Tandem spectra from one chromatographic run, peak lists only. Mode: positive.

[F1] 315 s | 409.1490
| m/z | intensity |
| ---: | ---: |
| 335.163 | 3 |
| 363.153 | 4 |
| 377.126 | 5 |
| 377.176 | 6 |
| 391.134 | 5 |
| 409.144 | 100 |

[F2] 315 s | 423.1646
| m/z | intensity |
| ---: | ---: |
| 151.054 | 1 |
| 257.117 | 2 |
| 257.856 | 1 |
| 331.168 | 1 |
| 363.156 | 4 |
| 379.139 | 4 |
| 391.143 | 2 |
| 405.157 | 2 |
| 405.205 | 2 |
| 423.166 | 100 |

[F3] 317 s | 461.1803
| m/z | intensity |
| ---: | ---: |
| 179.069 | 2 |
| 214.852 | 2 |
| 387.147 | 2 |
| 399.142 | 2 |
| 417.194 | 2 |
| 427.810 | 2 |
| 429.162 | 3 |
| 443.172 | 3 |
| 453.036 | 2 |
| 461.187 | 100 |

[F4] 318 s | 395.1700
| m/z | intensity |
| ---: | ---: |
| 257.117 | 15 |
| 289.141 | 17 |
| 299.127 | 19 |
| 303.123 | 18 |
| 317.139 | 20 |
| 335.160 | 16 |
| 363.106 | 15 |
| 363.157 | 27 |
| 377.165 | 26 |
| 395.172 | 100 |

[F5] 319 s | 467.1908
| m/z | intensity |
| ---: | ---: |
| 86.866 | 4 |
| 187.074 | 5 |
| 191.872 | 4 |
| 222.174 | 5 |
| 291.056 | 7 |
| 324.812 | 4 |
| 339.852 | 4 |
| 421.201 | 8 |
| 435.130 | 10 |
| 467.193 | 100 |

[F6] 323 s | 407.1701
| m/z | intensity |
| ---: | ---: |
| 283.131 | 6 |
| 301.142 | 6 |
| 329.137 | 7 |
| 347.156 | 11 |
| 361.167 | 6 |
| 363.141 | 6 |
| 375.105 | 7 |
| 375.153 | 15 |
| 389.161 | 10 |
| 407.174 | 100 |

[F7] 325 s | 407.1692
| m/z | intensity |
| ---: | ---: |
| 301.144 | 5 |
| 315.126 | 6 |
| 329.142 | 7 |
| 333.138 | 5 |
| 343.157 | 6 |
| 347.153 | 9 |
| 363.143 | 6 |
| 375.153 | 12 |
| 389.163 | 11 |
| 407.172 | 100 |

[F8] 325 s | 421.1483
| m/z | intensity |
| ---: | ---: |
| 70.877 | 1 |
| 153.877 | 1 |
| 189.153 | 1 |
| 338.787 | 1 |
| 343.121 | 1 |
| 377.159 | 2 |
| 389.126 | 3 |
| 389.169 | 3 |
| 403.136 | 2 |
| 421.143 | 100 |

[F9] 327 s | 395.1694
| m/z | intensity |
| ---: | ---: |
| 271.133 | 16 |
| 289.142 | 15 |
| 299.127 | 22 |
| 317.139 | 26 |
| 335.111 | 21 |
| 335.153 | 15 |
| 345.134 | 17 |
| 363.157 | 24 |
| 377.160 | 30 |
| 395.172 | 100 |

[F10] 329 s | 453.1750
| m/z | intensity |
| ---: | ---: |
| 112.111 | 3 |
| 301.146 | 2 |
| 325.145 | 2 |
| 361.141 | 3 |
| 393.171 | 3 |
| 409.147 | 4 |
| 421.110 | 3 |
| 421.157 | 5 |
| 435.168 | 4 |
| 453.180 | 100 |

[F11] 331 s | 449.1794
| m/z | intensity |
| ---: | ---: |
| 343.153 | 36 |
| 357.137 | 39 |
| 375.153 | 34 |
| 389.128 | 43 |
| 389.166 | 50 |
| 405.148 | 83 |
| 417.117 | 59 |
| 417.160 | 100 |
| 431.131 | 50 |
| 431.176 | 66 |

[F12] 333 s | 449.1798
| m/z | intensity |
| ---: | ---: |
| 301.142 | 38 |
| 311.128 | 42 |
| 371.156 | 50 |
| 375.149 | 41 |
| 389.123 | 36 |
| 389.164 | 93 |
| 405.149 | 100 |
| 417.117 | 49 |
| 417.161 | 84 |
| 431.173 | 83 |

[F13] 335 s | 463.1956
| m/z | intensity |
| ---: | ---: |
| 419.167 | 100 |

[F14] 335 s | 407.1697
| m/z | intensity |
| ---: | ---: |
| 269.117 | 6 |
| 301.145 | 7 |
| 315.125 | 7 |
| 329.141 | 11 |
| 343.156 | 7 |
| 347.151 | 11 |
| 361.168 | 9 |
| 375.151 | 10 |
| 389.157 | 12 |
| 407.172 | 100 |

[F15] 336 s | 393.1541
| m/z | intensity |
| ---: | ---: |
| 269.117 | 7 |
| 273.110 | 8 |
| 287.126 | 8 |
| 315.125 | 13 |
| 329.141 | 7 |
| 333.139 | 11 |
| 347.152 | 10 |
| 361.128 | 9 |
| 375.141 | 10 |
| 393.156 | 100 |

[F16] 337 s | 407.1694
| m/z | intensity |
| ---: | ---: |
| 283.133 | 6 |
| 301.143 | 7 |
| 311.128 | 7 |
| 315.125 | 7 |
| 329.139 | 11 |
| 347.153 | 13 |
| 361.164 | 7 |
| 375.151 | 12 |
| 389.159 | 10 |
| 407.172 | 100 |

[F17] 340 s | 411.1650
| m/z | intensity |
| ---: | ---: |
| 245.117 | 15 |
| 301.108 | 13 |
| 315.121 | 15 |
| 319.116 | 12 |
| 333.136 | 16 |
| 351.162 | 18 |
| 365.176 | 15 |
| 379.158 | 14 |
| 393.167 | 18 |
| 411.171 | 100 |

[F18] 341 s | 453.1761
| m/z | intensity |
| ---: | ---: |
| 114.851 | 1 |
| 206.994 | 1 |
| 239.107 | 2 |
| 315.123 | 2 |
| 333.153 | 1 |
| 333.189 | 1 |
| 409.148 | 3 |
| 421.154 | 6 |
| 435.171 | 4 |
| 453.178 | 100 |

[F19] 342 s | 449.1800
| m/z | intensity |
| ---: | ---: |
| 389.168 | 100 |

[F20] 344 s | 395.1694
| m/z | intensity |
| ---: | ---: |
| 271.132 | 20 |
| 299.128 | 24 |
| 303.124 | 19 |
| 317.139 | 30 |
| 331.155 | 20 |
| 335.149 | 24 |
| 345.135 | 18 |
| 363.147 | 22 |
| 377.159 | 19 |
| 395.174 | 100 |

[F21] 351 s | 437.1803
| m/z | intensity |
| ---: | ---: |
| 299.128 | 53 |
| 345.137 | 55 |
| 359.149 | 83 |
| 377.128 | 58 |
| 377.166 | 55 |
| 391.183 | 54 |
| 393.147 | 83 |
| 405.109 | 81 |
| 405.163 | 100 |
| 419.170 | 80 |

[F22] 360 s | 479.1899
| m/z | intensity |
| ---: | ---: |
| 341.141 | 53 |
| 359.154 | 43 |
| 369.136 | 44 |
| 405.163 | 42 |
| 419.175 | 64 |
| 433.194 | 58 |
| 435.164 | 44 |
| 435.206 | 49 |
| 447.171 | 100 |
| 461.184 | 53 |

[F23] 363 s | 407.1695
| m/z | intensity |
| ---: | ---: |
| 301.145 | 8 |
| 311.129 | 7 |
| 315.125 | 9 |
| 329.140 | 15 |
| 347.152 | 12 |
| 357.136 | 7 |
| 361.168 | 8 |
| 375.144 | 8 |
| 389.157 | 8 |
| 407.172 | 100 |

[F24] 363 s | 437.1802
| m/z | intensity |
| ---: | ---: |
| 271.133 | 5 |
| 331.154 | 5 |
| 341.139 | 5 |
| 345.135 | 5 |
| 359.149 | 7 |
| 377.166 | 6 |
| 393.148 | 6 |
| 405.159 | 7 |
| 419.169 | 7 |
| 437.186 | 100 |

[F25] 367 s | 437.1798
| m/z | intensity |
| ---: | ---: |
| 317.139 | 5 |
| 331.154 | 6 |
| 359.148 | 6 |
| 377.167 | 7 |
| 391.178 | 5 |
| 393.151 | 6 |
| 405.107 | 6 |
| 405.159 | 6 |
| 419.168 | 7 |
| 437.186 | 100 |

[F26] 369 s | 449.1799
| m/z | intensity |
| ---: | ---: |
| 311.129 | 3 |
| 329.140 | 3 |
| 339.124 | 3 |
| 357.136 | 4 |
| 371.151 | 4 |
| 389.163 | 4 |
| 405.147 | 3 |
| 417.153 | 5 |
| 431.165 | 4 |
| 449.184 | 100 |

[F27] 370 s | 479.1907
| m/z | intensity |
| ---: | ---: |
| 313.145 | 43 |
| 341.139 | 49 |
| 401.164 | 51 |
| 419.175 | 43 |
| 435.163 | 51 |
| 435.205 | 50 |
| 447.129 | 47 |
| 447.170 | 100 |
| 461.178 | 85 |
| 461.230 | 44 |

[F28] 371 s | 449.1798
| m/z | intensity |
| ---: | ---: |
| 283.134 | 3 |
| 325.142 | 3 |
| 339.124 | 3 |
| 343.153 | 3 |
| 371.152 | 4 |
| 389.160 | 4 |
| 405.192 | 3 |
| 417.156 | 5 |
| 431.165 | 4 |
| 449.183 | 100 |

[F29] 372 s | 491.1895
| m/z | intensity |
| ---: | ---: |
| 339.124 | 2 |
| 339.160 | 2 |
| 353.141 | 4 |
| 385.166 | 3 |
| 431.176 | 3 |
| 447.202 | 2 |
| 459.168 | 5 |
| 473.174 | 4 |
| 473.225 | 3 |
| 491.194 | 100 |

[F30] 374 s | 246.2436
| m/z | intensity |
| ---: | ---: |
| 106.086 | 1 |
| 228.232 | 2 |
| 231.115 | 1 |
| 246.242 | 100 |

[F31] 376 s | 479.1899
| m/z | intensity |
| ---: | ---: |
| 355.155 | 52 |
| 369.134 | 43 |
| 383.156 | 45 |
| 387.142 | 62 |
| 401.163 | 44 |
| 419.175 | 57 |
| 435.210 | 51 |
| 447.128 | 47 |
| 447.172 | 100 |
| 461.177 | 88 |

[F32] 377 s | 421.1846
| m/z | intensity |
| ---: | ---: |
| 297.149 | 57 |
| 315.124 | 57 |
| 325.143 | 59 |
| 329.140 | 55 |
| 343.155 | 100 |
| 361.128 | 60 |
| 361.164 | 80 |
| 389.116 | 68 |
| 389.160 | 62 |
| 403.173 | 74 |

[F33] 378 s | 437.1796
| m/z | intensity |
| ---: | ---: |
| 299.129 | 7 |
| 313.144 | 6 |
| 317.140 | 7 |
| 327.124 | 7 |
| 345.136 | 7 |
| 359.152 | 8 |
| 377.163 | 7 |
| 405.157 | 9 |
| 419.167 | 6 |
| 437.185 | 100 |

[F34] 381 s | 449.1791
| m/z | intensity |
| ---: | ---: |
| 311.126 | 4 |
| 325.142 | 4 |
| 329.137 | 5 |
| 343.152 | 4 |
| 371.146 | 5 |
| 389.159 | 5 |
| 417.154 | 6 |
| 431.163 | 4 |
| 431.215 | 4 |
| 449.182 | 100 |

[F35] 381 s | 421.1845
| m/z | intensity |
| ---: | ---: |
| 301.145 | 67 |
| 315.124 | 62 |
| 315.157 | 62 |
| 325.146 | 69 |
| 329.141 | 70 |
| 343.156 | 100 |
| 361.127 | 59 |
| 361.166 | 81 |
| 389.161 | 81 |
| 403.175 | 82 |

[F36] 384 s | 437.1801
| m/z | intensity |
| ---: | ---: |
| 299.128 | 11 |
| 327.124 | 9 |
| 331.155 | 8 |
| 341.139 | 9 |
| 345.134 | 8 |
| 359.150 | 11 |
| 377.163 | 11 |
| 405.153 | 11 |
| 419.168 | 7 |
| 437.184 | 100 |

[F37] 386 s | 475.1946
| m/z | intensity |
| ---: | ---: |
| 337.142 | 68 |
| 355.116 | 53 |
| 369.171 | 51 |
| 387.184 | 47 |
| 397.163 | 70 |
| 415.178 | 81 |
| 431.164 | 73 |
| 431.207 | 47 |
| 443.176 | 100 |
| 457.180 | 85 |

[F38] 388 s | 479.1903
| m/z | intensity |
| ---: | ---: |
| 341.138 | 4 |
| 355.153 | 4 |
| 369.134 | 4 |
| 401.158 | 3 |
| 419.172 | 4 |
| 435.151 | 3 |
| 435.209 | 4 |
| 447.167 | 6 |
| 461.171 | 4 |
| 479.197 | 100 |

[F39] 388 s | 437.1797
| m/z | intensity |
| ---: | ---: |
| 299.128 | 9 |
| 317.139 | 8 |
| 327.124 | 7 |
| 331.156 | 7 |
| 341.140 | 8 |
| 345.136 | 9 |
| 359.152 | 10 |
| 377.160 | 8 |
| 405.155 | 9 |
| 437.184 | 100 |

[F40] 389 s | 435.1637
| m/z | intensity |
| ---: | ---: |
| 315.125 | 5 |
| 329.141 | 5 |
| 343.119 | 5 |
| 343.151 | 5 |
| 357.133 | 6 |
| 357.173 | 6 |
| 375.144 | 5 |
| 403.134 | 6 |
| 417.194 | 5 |
| 435.159 | 100 |

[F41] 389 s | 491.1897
| m/z | intensity |
| ---: | ---: |
| 353.137 | 3 |
| 381.133 | 3 |
| 395.185 | 3 |
| 413.161 | 3 |
| 431.169 | 4 |
| 447.202 | 3 |
| 459.163 | 6 |
| 473.171 | 3 |
| 473.230 | 3 |
| 491.192 | 100 |

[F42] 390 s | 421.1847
| m/z | intensity |
| ---: | ---: |
| 283.132 | 8 |
| 311.127 | 9 |
| 315.159 | 9 |
| 329.139 | 10 |
| 343.155 | 14 |
| 361.164 | 11 |
| 371.146 | 8 |
| 389.161 | 12 |
| 403.174 | 10 |
| 421.191 | 100 |

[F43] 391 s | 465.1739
| m/z | intensity |
| ---: | ---: |
| 299.128 | 2 |
| 327.124 | 2 |
| 345.135 | 2 |
| 405.152 | 3 |
| 421.185 | 3 |
| 433.142 | 5 |
| 433.192 | 2 |
| 447.155 | 3 |
| 447.205 | 2 |
| 465.170 | 100 |

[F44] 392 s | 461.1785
| m/z | intensity |
| ---: | ---: |
| 337.144 | 3 |
| 341.140 | 3 |
| 369.136 | 3 |
| 383.151 | 4 |
| 401.156 | 4 |
| 417.189 | 4 |
| 429.153 | 5 |
| 443.162 | 4 |
| 443.217 | 3 |
| 461.177 | 100 |

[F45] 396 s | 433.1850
| m/z | intensity |
| ---: | ---: |
| 313.144 | 6 |
| 327.160 | 7 |
| 337.144 | 5 |
| 341.139 | 6 |
| 355.155 | 9 |
| 373.167 | 10 |
| 387.180 | 5 |
| 401.161 | 9 |
| 415.172 | 8 |
| 433.189 | 100 |

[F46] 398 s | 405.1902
| m/z | intensity |
| ---: | ---: |
| 285.114 | 15 |
| 299.129 | 15 |
| 327.161 | 22 |
| 345.135 | 17 |
| 345.173 | 20 |
| 359.188 | 15 |
| 373.125 | 15 |
| 373.167 | 16 |
| 387.181 | 21 |
| 405.196 | 100 |

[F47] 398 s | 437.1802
| m/z | intensity |
| ---: | ---: |
| 285.112 | 6 |
| 299.128 | 10 |
| 317.139 | 7 |
| 327.124 | 7 |
| 331.155 | 7 |
| 341.140 | 7 |
| 345.135 | 9 |
| 359.149 | 9 |
| 405.154 | 8 |
| 437.183 | 100 |

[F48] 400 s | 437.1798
| m/z | intensity |
| ---: | ---: |
| 299.129 | 8 |
| 313.145 | 6 |
| 317.140 | 9 |
| 327.125 | 9 |
| 341.140 | 7 |
| 345.136 | 8 |
| 359.152 | 10 |
| 377.162 | 7 |
| 405.154 | 10 |
| 437.182 | 100 |

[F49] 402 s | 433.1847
| m/z | intensity |
| ---: | ---: |
| 295.134 | 5 |
| 313.145 | 6 |
| 327.161 | 6 |
| 337.145 | 5 |
| 341.140 | 6 |
| 355.156 | 9 |
| 373.164 | 8 |
| 401.160 | 7 |
| 415.171 | 7 |
| 433.189 | 100 |

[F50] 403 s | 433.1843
| m/z | intensity |
| ---: | ---: |
| 313.144 | 6 |
| 323.129 | 5 |
| 327.160 | 8 |
| 341.140 | 7 |
| 355.155 | 7 |
| 373.167 | 8 |
| 387.183 | 7 |
| 401.160 | 7 |
| 415.172 | 7 |
| 433.189 | 100 |

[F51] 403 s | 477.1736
| m/z | intensity |
| ---: | ---: |
| 311.128 | 60 |
| 329.137 | 55 |
| 339.159 | 56 |
| 399.184 | 76 |
| 417.150 | 61 |
| 433.182 | 100 |
| 445.139 | 99 |
| 445.199 | 68 |
| 459.163 | 60 |
| 459.207 | 71 |

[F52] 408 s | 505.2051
| m/z | intensity |
| ---: | ---: |
| 135.080 | 38 |
| 153.054 | 40 |
| 215.106 | 40 |
| 339.161 | 41 |
| 353.138 | 40 |
| 445.191 | 47 |
| 461.217 | 50 |
| 473.140 | 53 |
| 473.187 | 100 |
| 487.193 | 75 |

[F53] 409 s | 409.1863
| m/z | intensity |
| ---: | ---: |
| 271.133 | 76 |
| 285.148 | 55 |
| 289.105 | 68 |
| 299.127 | 86 |
| 313.142 | 65 |
| 317.138 | 77 |
| 331.154 | 100 |
| 349.170 | 61 |
| 359.148 | 70 |
| 377.160 | 77 |

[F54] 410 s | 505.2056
| m/z | intensity |
| ---: | ---: |
| 109.065 | 44 |
| 367.156 | 39 |
| 385.167 | 40 |
| 413.165 | 39 |
| 427.179 | 53 |
| 445.190 | 39 |
| 461.180 | 55 |
| 461.221 | 57 |
| 473.185 | 100 |
| 487.192 | 87 |

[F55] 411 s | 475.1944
| m/z | intensity |
| ---: | ---: |
| 351.123 | 3 |
| 355.154 | 5 |
| 369.170 | 4 |
| 383.150 | 3 |
| 397.163 | 3 |
| 415.177 | 5 |
| 431.209 | 4 |
| 443.174 | 6 |
| 457.178 | 5 |
| 475.200 | 100 |

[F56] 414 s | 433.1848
| m/z | intensity |
| ---: | ---: |
| 295.133 | 5 |
| 309.150 | 5 |
| 313.145 | 6 |
| 327.161 | 6 |
| 341.141 | 5 |
| 355.155 | 9 |
| 373.165 | 7 |
| 401.159 | 8 |
| 415.170 | 7 |
| 433.188 | 100 |

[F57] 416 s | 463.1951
| m/z | intensity |
| ---: | ---: |
| 325.144 | 66 |
| 343.156 | 63 |
| 353.139 | 76 |
| 367.190 | 55 |
| 371.147 | 67 |
| 385.162 | 64 |
| 403.176 | 62 |
| 419.161 | 64 |
| 431.174 | 100 |
| 445.179 | 57 |

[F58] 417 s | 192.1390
| m/z | intensity |
| ---: | ---: |
| 100.075 | 2 |
| 119.049 | 29 |
| 192.138 | 100 |

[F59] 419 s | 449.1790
| m/z | intensity |
| ---: | ---: |
| 311.127 | 4 |
| 329.138 | 5 |
| 343.154 | 4 |
| 357.133 | 4 |
| 357.170 | 3 |
| 371.148 | 4 |
| 371.185 | 3 |
| 389.157 | 5 |
| 417.150 | 5 |
| 449.176 | 100 |

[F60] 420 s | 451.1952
| m/z | intensity |
| ---: | ---: |
| 271.131 | 65 |
| 299.127 | 67 |
| 313.143 | 79 |
| 341.138 | 77 |
| 355.154 | 84 |
| 359.149 | 99 |
| 373.165 | 100 |
| 377.162 | 66 |
| 391.180 | 68 |
| 419.171 | 85 |

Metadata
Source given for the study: environmental samples
MS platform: Q Exactive
Sample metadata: material: deep seawater dissolved organic matter; setting: California Current Ecosystem, deep water (>500 m)
Data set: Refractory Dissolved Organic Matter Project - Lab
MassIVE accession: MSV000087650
